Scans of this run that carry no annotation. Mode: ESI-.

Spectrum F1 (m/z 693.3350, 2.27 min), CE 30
• 72.943/2
• 87.973/4
• 123.950/2
• 130.869/6
• 132.866/4
• 140.976/7
• 142.973/3
• 193.980/2
• 195.977/3
• 202.079/100
• 203.087/47
• 353.989/4
• 354.986/8
• 355.986/8
• 356.984/4
• 407.991/3
• 408.988/4
• 409.985/3
• 435.488/3
• 437.486/2

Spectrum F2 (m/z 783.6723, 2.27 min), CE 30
• 87.973/3
• 92.928/4
• 140.976/6
• 142.973/4
• 201.070/3
• 202.057/3
• 202.079/100
• 203.087/55
• 241.219/3
• 253.219/3
• 255.234/6
• 256.237/3
• 267.234/5
• 268.238/3
• 281.248/11
• 282.254/5
• 409.987/4
• 426.988/3
• 435.490/6
• 436.493/5
• 461.993/3
• 462.991/6

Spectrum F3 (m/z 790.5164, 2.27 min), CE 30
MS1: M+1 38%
• 168.043/8
• 202.079/30
• 203.086/16
• 224.069/7
• 227.201/5
• 249.186/4
• 251.202/20
• 253.217/86
• 254.221/10
• 255.233/31
• 256.237/4
• 277.217/83
• 278.221/12
• 279.233/100
• 280.236/12
• 281.249/19
• 282.251/4
• 303.233/5
• 305.249/6
• 478.294/5
• 480.307/4
• 740.523/7

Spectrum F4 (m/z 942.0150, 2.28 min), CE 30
• 135.946/5
• 202.079/100
• 203.086/50
• 426.325/5
• 426.990/4
• 497.662/4
• 514.001/4
• 514.667/5
• 515.328/5
• 515.994/8
• 516.660/4
• 532.332/4
• 533.661/4
• 549.999/8
• 550.663/6
• 551.331/6
• 551.998/7
• 568.324/4
• 568.997/4
• 586.671/5
• 587.330/6
• 587.995/4

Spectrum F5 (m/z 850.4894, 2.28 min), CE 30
• 92.928/74
• 94.925/6
• 201.071/3
• 202.079/100
• 203.086/48
• 281.250/3
• 462.992/3
• 480.657/2
• 497.665/4
• 498.330/6
• 498.992/7
• 499.655/3
• 500.320/3

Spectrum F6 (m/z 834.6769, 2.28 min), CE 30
• 123.951/3
• 140.977/6
• 142.973/3
• 195.977/3
• 201.071/3
• 202.079/100
• 203.086/49
• 281.249/6
• 283.265/5
• 407.993/5
• 408.986/2
• 435.488/3
• 459.994/3
• 460.994/5
• 461.988/6
• 462.988/4
• 488.495/6
• 489.491/4
• 497.664/2
• 498.328/4
• 513.996/3
• 515.993/3

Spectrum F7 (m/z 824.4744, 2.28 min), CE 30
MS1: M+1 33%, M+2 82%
• 92.928/100
• 94.925/30
• 202.079/13
• 203.086/7
• 253.217/4
• 281.249/39
• 282.252/28
• 283.257/6

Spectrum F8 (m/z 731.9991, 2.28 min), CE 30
• 87.973/2
• 140.977/5
• 142.973/5
• 144.971/2
• 202.079/100
• 203.086/52
• 253.218/5
• 255.234/3
• 281.250/3
• 282.254/2
• 356.984/5
• 357.982/3
• 408.989/2
• 409.987/3
• 410.983/4
• 436.493/2
• 437.486/3
• 439.487/2
• 465.987/2
• 491.492/3

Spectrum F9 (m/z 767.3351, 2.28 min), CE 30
• 168.043/4
• 202.079/11
• 203.086/5
• 224.069/3
• 227.202/8
• 253.217/100
• 254.221/19
• 255.233/35
• 256.236/7
• 281.249/13
• 282.252/3
• 480.309/4
• 716.523/3

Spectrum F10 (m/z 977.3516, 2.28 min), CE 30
• 201.070/4
• 202.056/4
• 202.079/100
• 203.086/51
• 229.104/2
• 415.985/2
• 425.659/3
• 426.985/3
• 443.991/2
• 460.994/3
• 462.323/3
• 568.992/2

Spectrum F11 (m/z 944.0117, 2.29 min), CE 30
• 202.079/83
• 203.086/41
• 497.658/56
• 498.324/57
• 498.989/66
• 499.656/52
• 515.326/59
• 515.992/94
• 516.658/80
• 517.323/76
• 517.989/48
• 533.661/41
• 534.326/54
• 534.990/41
• 550.663/42
• 551.327/70
• 551.994/95
• 552.659/100
• 553.325/61
• 570.326/42
• 587.329/56
• 587.994/44

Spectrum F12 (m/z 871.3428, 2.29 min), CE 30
• 92.928/9
• 94.925/2
• 110.899/8
• 112.897/5
• 140.977/3
• 202.058/2
• 202.079/100
• 203.087/50
• 281.252/4
• 329.250/4
• 407.994/2
• 409.324/3
• 409.991/2
• 461.988/3
• 489.489/4
• 514.991/3
• 542.497/2
• 816.808/2

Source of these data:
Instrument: Thermo Orbitrap Exploris 120
Run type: pooled QC
This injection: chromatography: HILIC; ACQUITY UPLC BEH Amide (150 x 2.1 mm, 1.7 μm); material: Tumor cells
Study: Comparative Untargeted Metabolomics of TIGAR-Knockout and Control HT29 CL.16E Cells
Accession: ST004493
